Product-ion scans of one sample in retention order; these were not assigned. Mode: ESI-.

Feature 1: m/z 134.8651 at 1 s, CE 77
134.8651 (100), 92.0657 (1)

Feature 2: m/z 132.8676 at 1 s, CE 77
132.8676 (100), 92.0654 (1)

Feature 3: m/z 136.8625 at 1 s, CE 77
136.8625 (100), 96.9355 (1), 92.0666 (1)

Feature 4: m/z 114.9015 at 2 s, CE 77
114.9015 (100), 95.9277 (1), 73.9829 (1)

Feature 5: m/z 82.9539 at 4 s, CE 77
82.9540 (100), 66.9591 (30)

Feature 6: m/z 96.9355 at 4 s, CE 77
96.9353 (100), 60.9929 (23), 78.9249 (15), 78.9590 (3)

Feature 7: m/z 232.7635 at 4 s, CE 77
134.8651 (100), 132.8675 (69)

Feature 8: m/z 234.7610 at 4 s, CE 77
134.8650 (100), 136.8625 (48), 132.8675 (18)

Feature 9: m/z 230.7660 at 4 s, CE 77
132.8676 (100)

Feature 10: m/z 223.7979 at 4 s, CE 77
123.9018 (100), 125.8995 (97), 223.7977 (8), 83.0501 (4), 134.8651 (3), 81.0344 (2)

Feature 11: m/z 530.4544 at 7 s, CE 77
134.8651 (100), 132.8675 (61), 92.0660 (43), 136.8623 (27), 234.7593 (8), 150.9069 (8), 183.8721 (7), 232.7619 (7), 278.2651 (7), 303.9527 (7)

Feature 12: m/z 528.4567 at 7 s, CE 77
132.8676 (100), 134.8651 (83), 92.0675 (43), 136.8622 (11), 232.7628 (11), 259.1555 (7), 78.9841 (6), 185.8610 (6)

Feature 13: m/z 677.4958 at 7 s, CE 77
81.0345 (100), 83.0503 (84), 82.9543 (69), 116.9340 (67), 91.9196 (65), 324.3123 (64)

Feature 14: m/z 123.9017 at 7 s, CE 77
123.9018 (100), 82.9540 (2), 84.9511 (1), 92.0662 (1), 121.1608 (1), 70.0099 (1), 55.9454 (1)

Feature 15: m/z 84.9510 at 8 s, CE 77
84.9510 (100), 68.9561 (29), 52.9610 (1)

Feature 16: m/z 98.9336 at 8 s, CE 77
98.9336 (100), 82.9540 (75), 60.9929 (18), 80.9230 (11), 66.9590 (3)

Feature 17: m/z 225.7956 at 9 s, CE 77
125.8994 (100), 127.8970 (24), 123.9017 (24), 83.0499 (7), 225.7953 (6), 81.0343 (3)

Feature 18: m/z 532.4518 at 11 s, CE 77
134.8649 (100), 136.8625 (53), 132.8676 (46), 92.0705 (37), 92.0641 (32), 82.9540 (17), 308.7464 (11), 66.0098 (10), 205.2062 (10)

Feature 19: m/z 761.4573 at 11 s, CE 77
82.9539 (100), 66.9590 (20), 92.0664 (9)

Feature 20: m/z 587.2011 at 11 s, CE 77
134.8650 (100), 92.0676 (40), 132.8672 (29), 114.9361 (12), 79.9271 (10), 249.0219 (9), 511.6736 (8), 407.8524 (8), 434.4205 (7), 141.1677 (7), 131.0188 (6)

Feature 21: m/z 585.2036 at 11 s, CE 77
132.8675 (100), 114.9358 (26), 116.9343 (20), 82.9534 (10), 163.9020 (8), 125.8991 (8), 123.9017 (7), 360.9298 (7), 134.8653 (7), 64.9844 (6)

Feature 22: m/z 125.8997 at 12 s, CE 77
125.8995 (100), 84.9507 (1)

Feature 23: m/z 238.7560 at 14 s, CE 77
136.8625 (100), 138.8599 (63)

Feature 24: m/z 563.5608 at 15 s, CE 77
114.9361 (100), 116.9343 (33), 212.8348 (21), 203.8685 (17), 316.1238 (17), 378.1089 (16), 315.7607 (16)

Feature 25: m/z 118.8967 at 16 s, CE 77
118.8967 (100), 100.9257 (8), 79.9570 (4), 83.0767 (3), 61.9882 (2), 73.9100 (2), 117.1135 (2)

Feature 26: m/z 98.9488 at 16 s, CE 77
98.9488 (100), 82.9540 (55), 60.9929 (11), 80.9230 (9), 91.9388 (1), 66.9593 (1)

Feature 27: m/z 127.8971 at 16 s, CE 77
127.8970 (100), 85.0294 (6)

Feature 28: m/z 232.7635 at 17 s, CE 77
134.8651 (100), 132.8675 (76), 92.0692 (2)

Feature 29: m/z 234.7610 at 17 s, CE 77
134.8651 (100), 136.8625 (47), 132.8675 (16)

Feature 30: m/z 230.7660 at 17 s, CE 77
132.8676 (100), 134.8652 (2)

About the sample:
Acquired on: Thermo Q Exactive Orbitrap
Preparation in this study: Cells quenched with liquid nitrogen, extracted with ice-cold methanol by freeze/thaw cycles, dried and resuspended. ZIC-pHILIC HILIC on Dionex 3000 with Q Exactive Orbitrap, positive/negative polarity switching, full scan.
Sample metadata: method: MS/MS negative mode; run type: pooled QC; chromatography: HILIC; SeQuant ZIC-pHILIC (150 x 4.2 mm, 5 um); material: Cultured cells
Study: Chemoresistant Cancer Cell Lines are Characterized by Migratory, Amino Acid Metabolism, Protein Catabolism and IFN1 Signalling Perturbations
